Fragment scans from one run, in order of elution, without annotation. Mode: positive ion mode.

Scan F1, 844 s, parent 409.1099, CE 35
>40%:
334.1554, 280.1447, 391.1025, 231.0206, 260.9452
10-40%:
307.1222, 262.0439, 390.4408, 293.0229, 363.0107, 344.9492, 373.3495, 234.9089, 392.0563, 157.1138, 333.1581, 246.8788
<10%:
319.0360, 203.8791, 291.3547, 160.1541, 258.2376, 276.9153, 252.2158, 270.0224, 365.4417, 246.0439, 136.8757, 296.8209, 348.9827, 371.9610, 215.0948, 186.8322, 173.1689, 292.0151, 322.2566

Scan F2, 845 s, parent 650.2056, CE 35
>40%:
514.2360, 632.0512, 515.2281, 478.0393, 456.2136, 631.2303
10-40%:
605.5273, 348.1944, 351.0714, 497.3525, 308.0238, 325.0523, 473.8973, 613.2097, 633.1183, 635.4280, 504.0759, 417.1586, 287.0679, 617.6199, 353.0504, 517.3489, 570.2878, 518.1745, 589.3672, 366.9032, 562.6724, 356.3870, 531.1826, 532.9418, 552.4074, 490.1110, 521.4546, 432.3541, 425.2135, 437.1285

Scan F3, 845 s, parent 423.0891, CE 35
>40%:
247.0403
10-40%:
358.6995, 405.0693
<10%:
414.7198, 385.7864, 377.0050, 363.0170, 348.1684, 321.2046, 261.1723, 291.1557, 349.7423, 290.2599, 232.9759, 289.0187, 330.1298, 243.0982, 387.3161, 286.1043, 293.2865, 215.9985, 379.3957, 364.9901, 343.2128, 324.3651, 288.1855, 347.0239, 312.2022, 308.0166, 140.1781, 325.1686, 179.0694, 303.0384, 262.2861, 366.8215, 172.2053

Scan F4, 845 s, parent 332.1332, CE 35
>40%:
314.1790
<10%:
170.1501, 152.0764, 107.9925, 136.0174

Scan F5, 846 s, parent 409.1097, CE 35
>40%:
231.1650, 334.0375, 391.2155, 261.0876, 280.2177, 317.0020
10-40%:
129.9526, 363.1693, 373.0648, 279.0182, 306.9916, 232.0189, 364.9812, 215.8494, 256.1052, 308.0582, 198.9236, 285.0386, 247.1507, 400.3047, 200.9812, 274.9680, 217.1132
<10%:
131.1273, 318.0657, 331.1161, 320.9561, 311.0504, 386.9548, 345.9631, 361.9103, 304.2697, 288.2096, 265.0608, 377.3633, 319.2307

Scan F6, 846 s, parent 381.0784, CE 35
>40%:
218.9069, 201.0246, 251.0868
10-40%:
363.1449, 319.0483, 291.0088, 278.7523, 293.2178, 362.1440, 259.1573, 344.9919, 337.0699
<10%:
314.0824, 243.1752, 232.9660, 261.1177, 333.4012, 234.2078, 335.0584, 151.9953, 320.1159, 252.1260, 317.1268, 371.3058, 334.0706, 308.3513, 176.9669, 210.1049, 148.1328, 130.0677, 254.1894, 250.1307, 235.0471, 265.1573, 247.1006, 272.3316

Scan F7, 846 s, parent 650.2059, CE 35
>40%:
514.1976, 632.2439, 308.0562, 631.3527, 350.9026, 515.2820, 480.3687, 324.9856
10-40%:
606.3400, 614.9882, 425.1951, 613.1164, 488.4002, 478.1716, 547.7559, 446.1351, 363.2432, 395.1540, 586.4406, 373.0156, 384.2191, 490.6563, 316.2653, 491.3288, 479.4111, 437.3910, 500.3525, 411.0238, 442.7425, 529.1473, 498.1706, 455.3802, 313.1125, 633.2015, 371.0536, 516.9146

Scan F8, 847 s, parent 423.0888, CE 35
>40%:
247.1327
10-40%:
358.7093, 405.1139, 385.8154
<10%:
404.1079, 377.2589, 414.5041, 413.4820, 261.0951, 290.2047, 348.0989, 260.2493, 342.3454, 310.2957, 275.2039, 204.0589, 283.0386, 291.1412, 386.9346, 360.3400, 409.2930, 179.0528, 321.2267, 331.2481, 387.6982, 332.3289, 391.8979, 363.1967, 289.1380, 324.9637, 318.0483, 308.1526, 287.1461, 347.1234, 351.0554, 303.2119

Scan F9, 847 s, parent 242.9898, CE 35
>40%:
196.1109, 224.9465
10-40%:
224.2441, 169.0566, 158.9342, 215.1839, 141.1555, 226.0318, 177.0679, 141.9233, 180.9156, 213.0318, 195.0277
<10%:
214.0586, 97.0764, 206.0954, 178.0073, 207.9319, 234.8420, 197.0130, 124.1431, 209.2227, 229.1617, 185.1844, 118.8422, 199.1678, 147.0423, 154.1329, 162.1445, 112.9969, 210.1690, 158.1080

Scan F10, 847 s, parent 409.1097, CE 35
>40%:
231.0606, 390.9633, 334.1789, 307.1366, 280.2701, 247.1453, 261.3001, 373.2552, 328.0095
10-40%:
246.0803, 275.1725, 233.0724, 317.0550, 245.1082, 390.0341, 293.1852, 400.4789
<10%:
256.2669, 344.0689, 365.1880, 329.0076, 277.0246, 316.2796, 302.9171, 198.9459, 347.3129, 129.8857, 350.9595, 318.9419, 349.0372, 301.1826, 132.1003, 227.0682, 262.1464

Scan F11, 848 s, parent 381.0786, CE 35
>40%:
219.0175, 201.0266, 251.1436
10-40%:
319.1728, 290.9818, 362.9161, 293.1321, 233.0925, 252.1360, 264.9189
<10%:
259.1308, 129.9790, 333.7932, 364.2423, 335.0864, 234.2260, 336.2819, 154.1420, 235.1093, 162.0114, 254.2077, 317.1500, 209.8965, 184.9764, 300.1258, 350.9462, 353.2778, 288.3008, 188.8897, 337.2602, 230.1370, 345.1528, 236.9736, 242.0725, 245.1402, 215.9854

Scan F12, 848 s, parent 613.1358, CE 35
>40%:
484.1832, 355.2021
10-40%:
409.2648, 595.2912
<10%:
594.5922, 466.1316, 450.4666, 538.3070, 243.0289, 533.1967, 451.2957, 423.4240, 437.2592, 520.9445, 480.6722, 344.0994, 297.9471, 558.0432, 337.3041, 596.3919

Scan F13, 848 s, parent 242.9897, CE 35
>40%:
226.1585, 214.0710, 225.1479, 196.1692, 197.0454
10-40%:
182.1073, 153.1835, 109.9872, 207.2335, 111.0499, 128.0760, 181.1030, 131.9360, 125.0296
<10%:
232.9860, 170.1958, 98.9360, 206.1425, 169.0865, 139.9765, 108.9053

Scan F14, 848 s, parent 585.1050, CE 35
>40%:
456.1904, 381.1008, 567.0182
10-40%:
409.2063, 423.1507, 233.0296, 358.1073, 493.2015, 452.3870
<10%:
219.1027, 405.1835, 455.0507, 420.8885, 470.7219, 536.5683, 451.1273, 523.1935, 564.3296, 377.1902, 510.4948, 495.2764, 519.0250, 525.3680, 548.9715, 408.2100, 366.3380, 432.9606, 359.1122, 453.3382, 568.4864, 393.1309, 552.1661, 481.3465, 399.0427, 469.3965, 524.1752

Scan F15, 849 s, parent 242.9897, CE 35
>40%:
178.0993, 233.9389, 197.0760, 178.9849, 219.7607, 226.2029, 176.8987, 84.8848, 127.8798, 225.1579
10-40%:
213.0640, 194.1332, 167.1350, 102.8973, 175.8022, 183.0005, 206.2274, 215.2115

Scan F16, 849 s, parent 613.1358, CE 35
>40%:
484.2068, 355.1401
10-40%:
595.3109, 409.1010
<10%:
466.2604, 243.0505, 423.2164, 521.0959, 451.2557, 348.0923, 538.2558, 351.3619, 291.2917, 437.0304, 533.3041, 231.0959, 480.2017, 465.4305

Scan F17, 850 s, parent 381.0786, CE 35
>40%:
200.9915, 219.0814, 293.1753, 251.1211, 363.2023
10-40%:
318.8950, 291.0620, 259.1604, 278.6931, 218.2619, 233.0841, 362.4306, 261.0235, 344.9312
<10%:
337.6887, 216.1121, 209.8669, 213.0592, 314.3042, 335.0461, 329.8408, 198.2513, 262.9716, 231.2195, 308.0394, 371.2307, 266.0060, 253.3131, 234.0424, 257.0516, 205.1686, 245.0833, 300.1652, 320.8010, 333.9879, 260.3203

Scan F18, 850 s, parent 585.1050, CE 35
>40%:
381.1744, 456.1615
10-40%:
567.2644, 510.2122, 409.1715, 523.2842, 423.1103, 566.2144, 492.8952
<10%:
451.2868, 358.2629, 353.0440, 233.0815, 509.6006, 422.1774, 439.1753, 525.3200, 357.1912, 548.9886, 338.7206, 397.1800, 522.5158, 505.3232, 574.3719, 568.0148, 378.9546, 297.1291, 302.8517, 323.0272, 219.0568, 331.2368, 261.1868, 399.2487, 377.1107, 363.0444, 291.0187

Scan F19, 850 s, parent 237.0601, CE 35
>40%:
204.8216, 190.9577, 166.1453
10-40%:
219.1346, 209.0529, 167.1774, 214.0252, 192.1151, 221.2192, 220.1512, 181.0615, 183.1201, 180.1650, 175.0727
<10%:
193.0895, 195.1024, 206.7960, 165.0465, 130.9307, 133.1325, 196.0381, 177.0038, 123.1297, 199.2241, 176.0947, 96.9709, 101.0148, 121.0632, 138.9928, 112.9112, 158.8711, 160.9500, 188.9866, 141.1013, 208.0399, 164.1272

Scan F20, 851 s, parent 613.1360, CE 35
>40%:
484.1478, 355.1780
10-40%:
409.1889, 595.2635
<10%:
466.1355, 538.1910, 480.4814, 594.2285, 521.1495, 437.0080, 243.0749, 463.0001, 391.0841, 289.2360, 577.2280, 288.0883, 245.2143, 439.0226, 498.4488, 231.0896, 197.1489, 491.4522, 450.2739, 448.1379, 550.1564

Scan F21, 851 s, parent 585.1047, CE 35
>40%:
381.1254
10-40%:
456.2263, 567.1899
<10%:
409.2711, 423.2526, 493.1060, 455.3078, 510.1777, 523.1422, 518.6259, 566.1839, 450.6508, 405.2436, 363.0529, 429.3126, 452.2979, 538.7437, 297.1801, 359.8369, 437.0434, 347.3961, 511.1519, 358.2285, 215.1223, 531.0763, 422.1425, 290.0291, 439.2625, 402.8494, 541.5341, 497.3052, 291.2761, 391.2696, 350.8336, 399.2894, 352.9142

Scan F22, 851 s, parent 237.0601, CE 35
>40%:
204.7725, 191.0923, 219.0860
10-40%:
192.9602, 186.7913, 166.1201, 208.9490, 167.1060, 131.1485, 188.8235
<10%:
145.9824, 123.0722, 180.0949, 194.9979, 177.1727, 181.1709, 153.8799, 168.8356, 135.0848, 186.0925, 183.0082, 121.9593, 220.1146, 207.0466, 201.1084, 141.1292, 145.0756, 124.9497, 165.0350, 110.0214, 176.0384, 223.0891, 196.9597, 112.1362, 202.0137, 196.1367

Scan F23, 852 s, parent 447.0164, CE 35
>40%:
242.9624, 314.1016
10-40%:
151.9588, 429.2118, 355.1328, 313.0275, 428.2209
<10%:
153.0521, 315.2289, 348.7740, 249.0745, 438.2102, 402.2843, 351.6717, 284.0730, 410.7759, 317.7883, 400.4824, 403.4590, 372.7870, 412.4228, 339.7740, 323.2159, 401.2490, 387.0373, 392.9107, 363.3350, 353.9369, 297.1859, 366.9227, 437.4619, 269.0738, 230.9296, 136.1211, 318.7259, 350.2538

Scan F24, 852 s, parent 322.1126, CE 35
>40%:
117.9652, 277.9315
<10%:
303.8968, 312.9446, 259.8969, 192.9890, 299.2061, 276.0591

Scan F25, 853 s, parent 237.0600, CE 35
>40%:
186.8174, 219.1488
10-40%:
165.9747, 113.0007, 167.1560, 191.0974, 228.2060, 195.0039, 168.9949, 177.0404, 207.2456, 139.0115, 182.9471, 193.1741, 209.1730
<10%:
186.1668, 133.9503, 163.1174, 131.0967, 164.1705, 132.8299, 91.1190, 126.1682, 162.1274, 220.0313, 158.9553, 199.8665, 175.9442, 191.9468, 178.1723, 201.1194, 209.9009, 217.1888, 157.1942, 143.0029, 194.0072

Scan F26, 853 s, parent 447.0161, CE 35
>40%:
242.9835
10-40%:
355.0972, 314.1727, 313.0298, 151.9359, 429.1576
<10%:
428.3724, 153.0304, 410.8386, 315.2440, 300.2287, 400.1087, 317.1345, 231.1088, 348.8555, 436.9843, 384.9052, 199.1497, 310.3610, 323.3206, 285.2759, 284.2495, 256.1409, 248.1257, 273.0409, 387.9697, 367.1739, 358.0523, 402.4345, 437.9494, 255.2052, 392.0216, 318.2454, 308.1345, 173.1948, 332.0750

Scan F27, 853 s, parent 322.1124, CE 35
>40%:
118.0066, 277.9449
<10%:
304.1377, 234.0894, 303.2838

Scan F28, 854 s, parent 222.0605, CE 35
>40%:
186.8345
10-40%:
204.8331, 203.9720, 112.9932, 186.1273
<10%:
169.0476, 142.9767

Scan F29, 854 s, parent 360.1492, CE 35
>40%:
324.9203, 342.9260
10-40%:
342.2006, 270.1875, 323.9848, 306.8778, 293.0895, 289.2066
<10%:
213.0963, 197.9969, 180.0284, 197.1977, 144.9644, 127.0063, 228.0140, 314.0890, 276.3216, 316.0786, 162.8292, 178.0199, 223.1012, 179.1578, 207.1426, 166.0923, 116.0892, 244.3008, 196.1988, 277.1764, 291.8351, 279.1206, 245.2117, 272.0538, 259.0428, 294.1407, 148.0888, 311.9766

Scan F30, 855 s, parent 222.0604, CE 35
>40%:
186.9976
10-40%:
204.0429, 169.0310, 204.8760
<10%:
112.8896, 142.9411, 152.1133

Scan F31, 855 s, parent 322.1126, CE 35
>40%:
117.9747, 277.9531
<10%:
304.0243, 313.0736, 259.9495, 160.0948, 232.0040, 286.1946, 276.0236, 303.1451, 226.1124

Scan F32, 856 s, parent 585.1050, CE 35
>40%:
381.2152, 456.2375, 567.1707, 382.1598
10-40%:
404.9880, 423.1660, 568.0795, 493.3951, 465.1475, 464.1669, 455.0300, 261.0549, 457.2146, 470.5030, 520.3544, 523.2054, 424.0577, 532.5093, 546.3137, 378.9592, 452.1585, 463.1431, 524.2032
<10%:
403.1815, 343.2946, 297.1508, 384.2067, 356.2087, 450.8815, 433.2980, 409.9661, 549.7556, 304.0567, 353.3486, 391.3468, 494.4247

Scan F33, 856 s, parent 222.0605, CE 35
>40%:
186.8450
10-40%:
204.1369, 204.9430, 169.0034
<10%:
112.9802, 152.0716, 129.9769

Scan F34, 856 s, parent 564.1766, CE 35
>40%:
453.0999
10-40%:
554.1356, 360.0784
<10%:
417.2440, 429.9841, 312.3401, 431.2199, 502.4225, 361.1821, 432.2369, 243.0777, 387.9943, 351.8566, 546.4985, 340.9293, 402.3422, 359.2611, 547.5315, 435.2762, 224.0655, 520.5151, 382.3170, 237.7828, 478.4439, 384.3649, 342.1952, 459.3572, 299.1911, 519.3600, 208.0516, 172.9893, 545.0995, 269.3085, 226.8867, 262.1566, 205.9224

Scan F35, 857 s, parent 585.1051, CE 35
>40%:
381.1188, 456.1116, 382.1834, 567.1580
10-40%:
568.1600, 493.2546, 405.1799, 423.1343, 451.0742, 505.0581, 302.7712, 457.3461, 243.0496, 320.9039, 506.2295, 414.2809, 439.0596, 378.1364
<10%:
470.2557, 465.7209, 492.3770, 539.9359, 173.1767, 480.3961, 344.8995, 277.2242, 511.0762, 510.1934, 541.2540, 568.8356, 547.0141, 489.4031, 353.1362, 438.1729, 284.1201, 423.9872

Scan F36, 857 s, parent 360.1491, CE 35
>40%:
324.9479, 342.9274
10-40%:
324.0673, 342.1220, 306.8375, 341.2175, 288.9613, 198.0232
<10%:
276.7910, 270.1930, 293.1749, 196.9702, 180.0422, 127.0630, 162.8225, 315.9996, 213.1413, 144.9351, 258.9357, 279.1759, 179.1262, 244.0790, 258.1971, 185.1233, 314.1135, 315.0917, 245.1837, 299.9764, 240.2163, 351.6718, 246.8910, 350.8125, 196.1061, 239.1880, 178.1063, 148.0546

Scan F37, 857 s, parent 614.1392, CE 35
>40%:
484.1752, 355.1170
10-40%:
409.2835, 485.1254, 410.1120, 595.2004, 356.1780
<10%:
596.3115, 242.9587, 423.2740, 551.3677, 552.3503, 538.2599, 480.5062, 326.0262, 467.1064, 578.1127, 351.3046, 452.3553, 521.5628, 534.1420, 466.3443, 563.8818, 211.2310, 374.0551, 438.3568, 411.0864, 432.7161, 546.9503, 510.1564, 373.2303, 245.1510, 406.0254

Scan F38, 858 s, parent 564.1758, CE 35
>40%:
453.1512
10-40%:
359.9438, 429.9747, 459.9317
<10%:
361.1211, 546.4170, 227.1371, 545.3716, 401.9919, 432.2212, 209.2259, 327.1070, 367.4338, 280.7946, 435.1727, 502.1162, 217.0398, 186.1772, 547.2209, 381.1722, 449.2936, 328.3003, 472.4585, 194.0585, 499.9210, 299.0140, 528.0671, 405.0479

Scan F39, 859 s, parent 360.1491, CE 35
>40%:
324.7902, 342.9951
10-40%:
342.1627, 288.8832, 293.1413
<10%:
198.0619, 323.9043, 307.1590, 341.2778, 179.9183, 270.1645, 258.7737, 162.9320, 277.0175, 276.1673, 196.0320, 279.0923, 272.1320, 126.9048, 144.9091, 213.1109, 228.0575, 314.1752, 327.7581, 243.2617, 340.1258, 332.7095, 116.0498, 350.7118, 227.1090, 244.1372, 178.0950, 335.8694

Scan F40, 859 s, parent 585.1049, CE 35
>40%:
381.0726, 567.2106, 456.1465, 382.2236, 405.3005
10-40%:
423.1444, 439.2766, 495.8521, 455.4023, 568.1708, 523.2383, 548.7606, 303.0060, 333.0740, 378.1408, 494.3325, 524.2692, 297.0508, 343.2787, 372.8304
<10%:
493.1662, 532.0845, 362.8673, 397.3812, 261.0806, 358.2076, 457.1741, 444.8293, 510.3260, 412.4021, 549.6736, 392.3613, 452.1196, 448.7120, 332.1797, 463.8517

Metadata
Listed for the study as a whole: Petroselinum crispum, blank sample
Mass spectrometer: LTQ-FT (Thermo Fisher Scientific)
This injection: tissue: shoot; treatment: cultivation shelf grown; organism: Petroselinum crispum
Project: LC-MS analysis of parsley
Accession: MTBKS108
